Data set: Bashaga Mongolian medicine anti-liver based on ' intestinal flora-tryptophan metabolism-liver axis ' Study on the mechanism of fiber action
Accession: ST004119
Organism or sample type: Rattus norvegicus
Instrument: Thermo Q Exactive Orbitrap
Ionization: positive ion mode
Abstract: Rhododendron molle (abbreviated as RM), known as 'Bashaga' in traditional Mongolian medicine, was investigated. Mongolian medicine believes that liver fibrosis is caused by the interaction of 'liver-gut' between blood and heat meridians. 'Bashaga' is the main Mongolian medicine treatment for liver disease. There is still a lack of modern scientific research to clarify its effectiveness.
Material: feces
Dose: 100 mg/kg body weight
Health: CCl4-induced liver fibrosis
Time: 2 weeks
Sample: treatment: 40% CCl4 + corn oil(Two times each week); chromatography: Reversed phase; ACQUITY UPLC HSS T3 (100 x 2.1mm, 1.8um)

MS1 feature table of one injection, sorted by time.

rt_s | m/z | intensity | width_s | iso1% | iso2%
330 | 529.272 | 1.8e6 | 8 | 28 | 63
330 | 302.305 | 1.7e6 | 11 | - | -
330 | 426.321 | 1.4e6 | 8 | - | -
330 | 263.200 | 1.2e6 | 17 | - | -
330 | 243.174 | 1.1e6 | 21 | - | -
330 | 217.159 | 1.1e6 | 21 | - | -
330 | 109.102 | 9.3e5 | 11 | - | -
330 | 484.363 | 8.9e5 | 11 | - | -
330 | 531.328 | 8.0e5 | 25 | - | -
330 | 237.185 | 7.2e5 | 17 | - | -
330 | 481.293 | 5.5e5 | 23 | - | -
330 | 547.324 | 5.4e5 | 24 | - | -
330 | 181.014 | 5.3e5 | 47 | - | -
330 | 577.240 | 5.0e5 | 8 | - | -
330 | 462.366 | 4.9e5 | 15 | - | -
330 | 412.233 | 4.8e5 | 15 | - | -
330 | 160.120 | 4.1e5 | 23 | - | -
330 | 172.956 | 3.7e5 | 39 | - | -
333 | 447.310 | 2.2e6 | 11 | 26 | -
333 | 440.254 | 1.7e6 | 6 | - | -
333 | 437.302 | 1.6e6 | 8 | - | -
333 | 533.344 | 1.4e6 | 27 | - | -
333 | 473.289 | 1.1e6 | 17 | - | -
333 | 388.255 | 9.2e5 | 8 | - | -
333 | 289.179 | 7.7e5 | 6 | - | -
333 | 125.986 | 7.0e5 | 23 | - | -
333 | 460.288 | 6.6e5 | 13 | - | -
333 | 301.293 | 6.3e5 | 8 | - | -
333 | 162.055 | 5.7e5 | 23 | - | -
333 | 463.267 | 5.4e5 | 11 | - | -
333 | 489.283 | 5.1e5 | 11 | - | -
333 | 533.308 | 4.5e5 | 19 | - | -
333 | 529.313 | 4.3e5 | 11 | - | -
333 | 509.309 | 4.0e5 | 24 | - | -
333 | 493.315 | 3.5e5 | 43 | - | -
335 | 427.245 | 1.5e6 | 15 | - | -
335 | 529.350 | 1.2e6 | 32 | - | -
335 | 514.321 | 1.2e6 | 13 | - | -
335 | 531.366 | 1.1e6 | 34 | - | -
335 | 332.315 | 1.1e6 | 10 | - | -
337 | 357.204 | 1.7e6 | 15 | - | -
337 | 525.318 | 1.6e6 | 17 | - | -
337 | 255.210 | 1.3e6 | 15 | - | -
337 | 511.302 | 1.3e6 | 13 | - | -
337 | 469.292 | 1.3e6 | 21 | - | -
337 | 167.013 | 1.2e6 | 42 | - | -
337 | 517.350 | 1.1e6 | 19 | - | -
337 | 483.309 | 1.0e6 | 15 | - | -
337 | 155.107 | 8.9e5 | 12 | - | -
337 | 165.091 | 8.2e5 | 10 | - | -
337 | 519.330 | 5.2e5 | 25 | - | -
337 | 129.070 | 5.1e5 | 17 | - | -
339 | 297.257 | 2.7e6 | 10 | - | -
339 | 163.112 | 2.6e6 | 10 | - | -
339 | 229.158 | 2.6e6 | 19 | 17 | -
339 | 499.339 | 2.4e6 | 21 | - | -
339 | 193.122 | 2.4e6 | 12 | - | -
339 | 608.419 | 2.4e6 | 10 | 89 | -
339 | 315.232 | 2.2e6 | 8 | - | -
339 | 398.305 | 2.2e6 | 10 | - | -
339 | 131.086 | 2.1e6 | 12 | - | -
339 | 173.132 | 2.0e6 | 12 | - | -
339 | 241.195 | 2.0e6 | 10 | - | -
339 | 445.294 | 1.9e6 | 17 | - | -
339 | 177.127 | 1.8e6 | 12 | - | -
339 | 149.096 | 1.8e6 | 10 | - | -
339 | 395.294 | 1.5e6 | 17 | - | -
339 | 257.190 | 1.4e6 | 8 | - | -
339 | 153.091 | 1.3e6 | 8 | - | -
339 | 326.305 | 1.3e6 | 6 | - | -
339 | 115.054 | 1.3e6 | 8 | - | -
339 | 191.143 | 6.3e5 | 30 | - | -
339 | 157.101 | 5.9e5 | 12 | - | -
339 | 132.081 | 5.7e5 | 10 | - | -
339 | 183.138 | 5.6e5 | 10 | - | -
339 | 128.062 | 5.2e5 | 19 | - | -
339 | 427.358 | 4.9e5 | 12 | - | -
339 | 479.298 | 4.3e5 | 19 | - | -
339 | 253.195 | 3.3e5 | 23 | - | -
341 | 167.107 | 2.6e6 | 10 | - | -
341 | 151.112 | 2.4e6 | 10 | - | -
341 | 459.309 | 2.1e6 | 29 | - | -
341 | 497.324 | 2.1e6 | 10 | 36 | -
341 | 357.229 | 2.0e6 | 8 | - | -
341 | 445.331 | 2.0e6 | 21 | - | -
341 | 263.237 | 1.9e6 | 8 | - | -
341 | 287.200 | 1.7e6 | 10 | - | -
341 | 273.221 | 1.7e6 | 8 | - | -
341 | 466.334 | 1.6e6 | 6 | - | -
341 | 223.169 | 1.6e6 | 8 | - | -
341 | 417.335 | 1.5e6 | 17 | - | -
341 | 485.288 | 1.4e6 | 19 | - | -
341 | 123.117 | 1.4e6 | 8 | - | -
341 | 381.315 | 1.3e6 | 15 | - | -
341 | 373.164 | 1.3e6 | 8 | - | -
341 | 117.070 | 1.3e6 | 15 | - | -
341 | 273.184 | 1.3e6 | 12 | - | -
341 | 620.317 | 1.2e6 | 15 | - | -
341 | 400.328 | 1.2e6 | 10 | - | -
341 | 205.159 | 1.2e6 | 12 | - | -
341 | 299.258 | 1.1e6 | 8 | - | -
341 | 513.318 | 9.9e5 | 21 | - | -
341 | 447.272 | 9.4e5 | 17 | - | -
341 | 823.537 | 8.0e5 | 14 | - | -
341 | 225.164 | 6.6e5 | 15 | - | -
341 | 447.346 | 6.4e5 | 10 | - | -
341 | 171.117 | 5.4e5 | 12 | - | -
341 | 491.298 | 5.4e5 | 23 | - | -
341 | 357.364 | 5.3e5 | 15 | - | -
343 | 399.326 | 1.9e6 | 14 | - | -
343 | 403.247 | 1.8e6 | 17 | - | -
343 | 801.586 | 1.2e6 | 10 | 58 | -
343 | 607.400 | 1.0e6 | 8 | - | -
343 | 511.340 | 9.6e5 | 12 | - | -
343 | 415.283 | 7.7e5 | 25 | - | -
343 | 143.085 | 7.4e5 | 23 | - | -
343 | 239.179 | 6.5e5 | 21 | - | -
343 | 515.298 | 6.5e5 | 23 | - | -
343 | 303.232 | 3.9e5 | 19 | - | -
345 | 311.221 | 5.8e5 | 6 | - | -
347 | 286.274 | 2.4e6 | 15 | 18 | -
347 | 317.247 | 1.7e6 | 6 | - | -
347 | 483.344 | 1.4e6 | 6 | - | -
347 | 414.299 | 1.1e6 | 8 | - | -
347 | 158.154 | 1.0e6 | 8 | - | -
347 | 783.574 | 8.3e5 | 14 | - | -
347 | 231.174 | 8.2e5 | 11 | - | -
347 | 293.186 | 7.9e5 | 11 | - | -
347 | 399.289 | 6.0e5 | 6 | - | -
347 | 369.278 | 5.7e5 | 8 | - | -
347 | 626.414 | 5.4e5 | 8 | - | -
347 | 279.159 | 4.1e5 | 21 | - | -
347 | 109.023 | 4.1e5 | 21 | - | -
347 | 426.308 | 3.6e5 | 30 | - | -
349 | 330.300 | 1.8e6 | 8 | - | -
349 | 503.336 | 1.6e6 | 8 | - | -
349 | 315.168 | 1.6e6 | 8 | - | -
349 | 457.367 | 1.5e6 | 23 | 35 | -
349 | 593.332 | 1.3e6 | 15 | 32 | -
349 | 463.305 | 8.0e5 | 11 | - | -
349 | 213.164 | 7.2e5 | 13 | - | -
349 | 405.263 | 5.8e5 | 13 | - | -
349 | 233.190 | 4.4e5 | 10 | - | -
349 | 467.338 | 4.2e5 | 19 | - | -
349 | 419.279 | 3.4e5 | 11 | - | -
349 | 302.269 | 3.1e5 | 15 | - | -
351 | 472.350 | 2.8e6 | 11 | - | -
351 | 506.384 | 1.6e6 | 8 | - | -
351 | 225.148 | 1.4e6 | 6 | - | -
351 | 263.200 | 1.2e6 | 8 | - | -
351 | 237.185 | 6.4e5 | 8 | - | -
351 | 388.256 | 4.8e5 | 15 | - | -
351 | 379.298 | 4.6e5 | 13 | - | -
351 | 446.334 | 4.3e5 | 10 | - | -
351 | 111.522 | 3.9e5 | 8 | - | -
351 | 152.995 | 3.5e5 | 86 | - | -
353 | 258.279 | 2.6e6 | 8 | - | -
353 | 558.384 | 2.1e6 | 11 | 35 | -
353 | 522.357 | 1.5e6 | 8 | 46 | -
353 | 540.368 | 1.1e6 | 6 | - | -
353 | 240.268 | 7.1e5 | 8 | - | -
353 | 505.351 | 6.7e5 | 13 | - | -
353 | 401.340 | 5.4e5 | 30 | 38 | -
353 | 463.287 | 4.4e5 | 11 | - | -
353 | 432.382 | 3.5e5 | 13 | - | -
353 | 245.153 | 3.5e5 | 11 | - | -
353 | 434.334 | 3.4e5 | 32 | - | -
353 | 138.995 | 2.0e5 | 19 | - | -
355 | 437.304 | 2.6e6 | 11 | 33 | -
355 | 309.257 | 1.0e6 | 11 | - | -
355 | 470.275 | 5.2e5 | 28 | - | -
355 | 416.337 | 5.0e5 | 13 | - | -
355 | 464.319 | 4.4e5 | 23 | - | -
355 | 516.336 | 3.8e5 | 11 | - | -
355 | 331.677 | 2.5e5 | 8 | - | -
355 | 155.993 | 2.2e5 | 77 | - | -
358 | 396.310 | 2.2e6 | 8 | - | -
358 | 448.324 | 1.7e6 | 11 | - | -
358 | 443.288 | 1.6e6 | 11 | - | -
358 | 284.331 | 1.5e6 | 17 | 26 | -
358 | 345.278 | 1.4e6 | 11 | - | -
358 | 403.295 | 1.3e6 | 8 | 27 | -
358 | 523.303 | 9.7e5 | 8 | - | -
358 | 429.261 | 9.4e5 | 13 | - | -
358 | 391.250 | 8.9e5 | 8 | - | -
358 | 264.132 | 8.4e5 | 8 | - | -
358 | 315.232 | 8.1e5 | 13 | - | -
358 | 351.337 | 7.4e5 | 8 | - | -
358 | 473.363 | 6.1e5 | 28 | - | -
358 | 465.300 | 5.0e5 | 8 | - | -
358 | 557.340 | 4.8e5 | 8 | - | -
358 | 541.356 | 4.2e5 | 11 | - | -
358 | 276.659 | 3.8e5 | 17 | - | -
358 | 423.289 | 3.5e5 | 15 | - | -
358 | 543.329 | 3.4e5 | 19 | - | -
358 | 309.206 | 3.0e5 | 15 | - | -
360 | 256.146 | 2.5e6 | 15 | 31 | -
360 | 392.314 | 1.2e6 | 8 | - | -
360 | 537.340 | 1.2e6 | 15 | - | -
360 | 374.303 | 1.1e6 | 8 | - | -
360 | 277.180 | 9.7e5 | 11 | - | -
360 | 199.148 | 7.7e5 | 23 | - | -
360 | 244.638 | 7.1e5 | 13 | - | -
360 | 410.258 | 6.6e5 | 13 | - | -
360 | 470.259 | 5.8e5 | 11 | - | -
360 | 132.081 | 5.2e5 | 23 | - | -
360 | 316.321 | 4.1e5 | 19 | - | -
360 | 263.164 | 3.6e5 | 32 | - | -
360 | 120.026 | 3.2e5 | 17 | - | -
360 | 520.369 | 3.1e5 | 34 | - | -
360 | 836.484 | 3.1e5 | 8 | - | -
362 | 451.320 | 1.4e6 | 17 | 40 | -
362 | 369.347 | 1.2e6 | 8 | - | -
362 | 107.086 | 1.0e6 | 21 | - | -
362 | 156.120 | 8.4e5 | 79 | - | -
362 | 388.305 | 5.9e5 | 17 | - | -
362 | 399.213 | 5.7e5 | 17 | - | -
362 | 373.254 | 4.9e5 | 11 | - | -
362 | 481.293 | 4.5e5 | 30 | - | -
362 | 247.140 | 3.6e5 | 8 | - | -
362 | 220.154 | 3.0e5 | 15 | - | -
362 | 289.180 | 2.9e5 | 13 | - | -
362 | 223.988 | 2.8e5 | 25 | - | -
362 | 441.260 | 2.3e5 | 11 | - | -
364 | 520.306 | 2.7e6 | 9 | 30 | -
364 | 226.122 | 1.9e6 | 8 | - | -
364 | 486.230 | 8.8e5 | 8 | 32 | 37
364 | 498.325 | 7.6e5 | 11 | - | -
364 | 484.363 | 7.5e5 | 9 | - | -
364 | 403.284 | 5.6e5 | 11 | - | -
364 | 319.242 | 5.5e5 | 17 | - | -
364 | 335.219 | 4.1e5 | 23 | - | -
364 | 319.226 | 3.8e5 | 17 | - | -
364 | 462.303 | 3.7e5 | 13 | - | -
364 | 533.381 | 3.2e5 | 26 | - | -
364 | 333.206 | 2.9e5 | 17 | - | -
364 | 153.993 | 2.1e5 | 21 | - | -
364 | 111.985 | 1.9e5 | 17 | - | -
366 | 314.305 | 2.5e6 | 11 | - | -
366 | 582.342 | 1.4e6 | 9 | - | -
366 | 261.221 | 7.4e5 | 15 | - | -
366 | 272.295 | 7.3e5 | 15 | - | -
366 | 111.522 | 5.4e5 | 24 | - | -
366 | 604.324 | 5.3e5 | 9 | - | -
366 | 283.242 | 4.3e5 | 13 | - | -
366 | 110.522 | 4.3e5 | 80 | - | -
366 | 200.227 | 3.5e5 | 38 | - | -
366 | 456.355 | 3.4e5 | 21 | - | -
366 | 427.356 | 2.9e5 | 13 | - | -
368 | 329.247 | 2.8e6 | 9 | - | -
368 | 572.364 | 1.4e6 | 13 | 22 | -
368 | 406.343 | 1.2e6 | 9 | - | -
368 | 347.258 | 9.8e5 | 6 | - | -
368 | 513.319 | 7.8e5 | 17 | - | -
368 | 432.320 | 6.0e5 | 17 | - | -
368 | 228.269 | 5.2e5 | 80 | - | -
368 | 311.237 | 4.5e5 | 13 | - | -
368 | 139.018 | 4.2e5 | 80 | - | -
368 | 444.319 | 4.1e5 | 34 | - | -
368 | 123.041 | 3.4e5 | 80 | - | -
368 | 563.356 | 3.3e5 | 28 | - | -
368 | 100.510 | 3.3e5 | 30 | - | -
368 | 330.264 | 3.1e5 | 17 | - | -
368 | 464.421 | 3.1e5 | 9 | - | -
368 | 196.017 | 3.0e5 | 27 | - | -
368 | 442.302 | 3.0e5 | 66 | - | -
368 | 278.196 | 3.0e5 | 32 | - | -
370 | 415.282 | 2.5e6 | 11 | 25 | -
370 | 229.195 | 1.9e6 | 15 | 23 | -
370 | 195.138 | 1.7e6 | 15 | - | -
370 | 385.237 | 1.0e6 | 11 | - | -
370 | 248.148 | 9.4e5 | 15 | 33 | -
370 | 263.200 | 8.2e5 | 15 | - | -
370 | 181.122 | 8.1e5 | 15 | - | -
370 | 301.216 | 7.3e5 | 15 | - | -
370 | 437.341 | 7.1e5 | 23 | 41 | -
370 | 492.354 | 5.3e5 | 15 | - | -
370 | 499.304 | 4.8e5 | 24 | - | -
370 | 241.195 | 4.3e5 | 30 | - | -
370 | 419.330 | 4.1e5 | 13 | - | -
370 | 299.201 | 3.0e5 | 9 | - | -
370 | 169.122 | 2.5e5 | 19 | - | -
370 | 497.287 | 2.3e5 | 30 | - | -
370 | 467.278 | 2.1e5 | 26 | - | -
372 | 239.143 | 1.3e6 | 17 | 29 | -
372 | 426.405 | 1.2e6 | 13 | - | -
372 | 423.362 | 1.1e6 | 13 | - | -
372 | 484.275 | 1.0e6 | 11 | - | -
372 | 231.174 | 1.0e6 | 15 | - | -
372 | 311.698 | 7.2e5 | 9 | - | -
372 | 304.300 | 6.5e5 | 11 | - | -
372 | 287.200 | 5.8e5 | 15 | - | -
372 | 382.243 | 5.3e5 | 13 | - | -
372 | 503.335 | 4.4e5 | 17 | - | -
372 | 527.334 | 4.3e5 | 30 | - | -
372 | 297.257 | 4.3e5 | 11 | - | -
372 | 513.300 | 3.6e5 | 13 | - | -
372 | 382.319 | 2.9e5 | 15 | - | -
372 | 505.314 | 2.3e5 | 19 | - | -
372 | 276.204 | 2.2e5 | 17 | - | -
375 | 524.371 | 2.5e6 | 11 | 33 | -
375 | 175.148 | 2.5e6 | 15 | 14 | -
375 | 459.348 | 2.2e6 | 13 | 30 | -
375 | 317.247 | 2.1e6 | 9 | 20 | -
375 | 261.185 | 1.9e6 | 15 | 19 | -
375 | 441.372 | 1.9e6 | 9 | - | -
375 | 201.164 | 1.8e6 | 15 | - | -
375 | 256.300 | 1.5e6 | 11 | - | -
375 | 333.167 | 1.5e6 | 9 | - | -
375 | 255.123 | 1.1e6 | 9 | - | -
375 | 429.336 | 1.0e6 | 17 | - | -
375 | 405.314 | 9.5e5 | 11 | - | -
375 | 209.154 | 8.2e5 | 21 | - | -
375 | 442.353 | 7.7e5 | 11 | - | -
375 | 193.159 | 7.7e5 | 15 | - | -
375 | 515.335 | 7.7e5 | 30 | 41 | -
375 | 217.195 | 7.3e5 | 13 | - | -
375 | 207.174 | 7.2e5 | 13 | - | -
375 | 514.321 | 6.8e5 | 17 | - | -
375 | 369.261 | 6.5e5 | 17 | - | -
375 | 447.309 | 5.6e5 | 43 | - | -
375 | 191.179 | 5.5e5 | 13 | - | -
375 | 469.294 | 5.3e5 | 32 | - | -
375 | 400.329 | 5.3e5 | 21 | - | -
375 | 642.369 | 5.0e5 | 19 | - | -
375 | 357.242 | 4.9e5 | 19 | - | -
375 | 461.272 | 4.7e5 | 9 | - | -
375 | 428.324 | 4.3e5 | 36 | - | -
375 | 716.369 | 4.3e5 | 11 | - | -
375 | 530.353 | 4.2e5 | 26 | - | -
375 | 529.314 | 4.2e5 | 17 | - | -
375 | 285.242 | 4.1e5 | 11 | - | -
375 | 389.320 | 4.1e5 | 11 | - | -
375 | 265.180 | 4.1e5 | 11 | - | -
375 | 163.112 | 4.1e5 | 15 | - | -
375 | 561.339 | 3.9e5 | 19 | - | -
375 | 259.206 | 3.5e5 | 17 | - | -
375 | 257.190 | 3.5e5 | 15 | - | -
375 | 515.298 | 3.5e5 | 9 | - | -
375 | 278.219 | 3.4e5 | 9 | - | -
375 | 191.143 | 3.4e5 | 15 | - | -
375 | 397.346 | 3.3e5 | 13 | - | -
375 | 162.136 | 3.3e5 | 13 | - | -
375 | 521.346 | 3.0e5 | 13 | - | -
375 | 321.242 | 2.8e5 | 30 | - | -
375 | 493.314 | 2.7e5 | 36 | - | -
375 | 359.259 | 2.6e5 | 13 | - | -
375 | 165.127 | 2.0e5 | 17 | - | -
377 | 215.179 | 2.5e6 | 17 | 22 | -
377 | 299.258 | 2.4e6 | 15 | 19 | -
377 | 466.335 | 2.4e6 | 9 | - | -
377 | 247.169 | 2.0e6 | 13 | 20 | -
377 | 147.117 | 2.0e6 | 17 | 13 | -
377 | 471.310 | 1.7e6 | 15 | 32 | -
377 | 839.510 | 1.6e6 | 13 | 43 | -
377 | 133.101 | 1.6e6 | 17 | - | -
377 | 531.273 | 1.6e6 | 15 | 29 | 49
377 | 497.324 | 1.5e6 | 11 | - | -
377 | 249.185 | 1.5e6 | 13 | - | -
377 | 203.179 | 1.4e6 | 15 | - | -
377 | 263.237 | 1.4e6 | 17 | - | -
377 | 207.138 | 1.3e6 | 11 | - | -
377 | 532.368 | 1.3e6 | 11 | - | -
377 | 149.133 | 1.3e6 | 17 | - | -
377 | 411.325 | 1.2e6 | 17 | 37 | -
377 | 395.331 | 1.2e6 | 11 | - | -
377 | 488.246 | 1.2e6 | 11 | - | -
377 | 121.101 | 1.2e6 | 17 | - | -
377 | 519.366 | 1.1e6 | 30 | - | -
377 | 219.174 | 1.1e6 | 15 | - | -
377 | 245.153 | 1.0e6 | 17 | - | -
377 | 223.169 | 1.0e6 | 13 | - | -
377 | 237.112 | 1.0e6 | 9 | - | -
377 | 823.539 | 9.9e5 | 9 | 53 | -
377 | 281.247 | 9.7e5 | 17 | - | -
377 | 481.329 | 9.6e5 | 13 | 36 | -
377 | 448.325 | 8.9e5 | 13 | - | -
377 | 531.329 | 8.7e5 | 30 | - | -
377 | 449.326 | 8.5e5 | 11 | - | -
377 | 209.117 | 8.3e5 | 9 | - | -
377 | 838.505 | 7.8e5 | 11 | - | -
377 | 243.174 | 7.7e5 | 11 | - | -
377 | 377.320 | 7.7e5 | 9 | - | -
377 | 237.185 | 7.3e5 | 9 | - | -
377 | 401.232 | 7.2e5 | 11 | - | -
377 | 163.148 | 7.0e5 | 26 | - | -
377 | 393.315 | 6.5e5 | 11 | - | -
377 | 530.432 | 6.5e5 | 6 | - | -
377 | 490.246 | 6.1e5 | 15 | - | -
377 | 529.272 | 6.1e5 | 13 | - | -
377 | 430.340 | 5.8e5 | 11 | - | -
377 | 293.175 | 5.8e5 | 9 | - | -
377 | 535.324 | 5.6e5 | 15 | - | -
377 | 514.358 | 5.1e5 | 24 | - | -
377 | 663.443 | 4.8e5 | 15 | - | -
377 | 609.397 | 4.6e5 | 30 | - | -
377 | 517.314 | 4.6e5 | 28 | - | -
377 | 475.305 | 4.4e5 | 47 | - | -
377 | 245.226 | 4.2e5 | 13 | - | -
377 | 410.217 | 4.1e5 | 9 | - | -
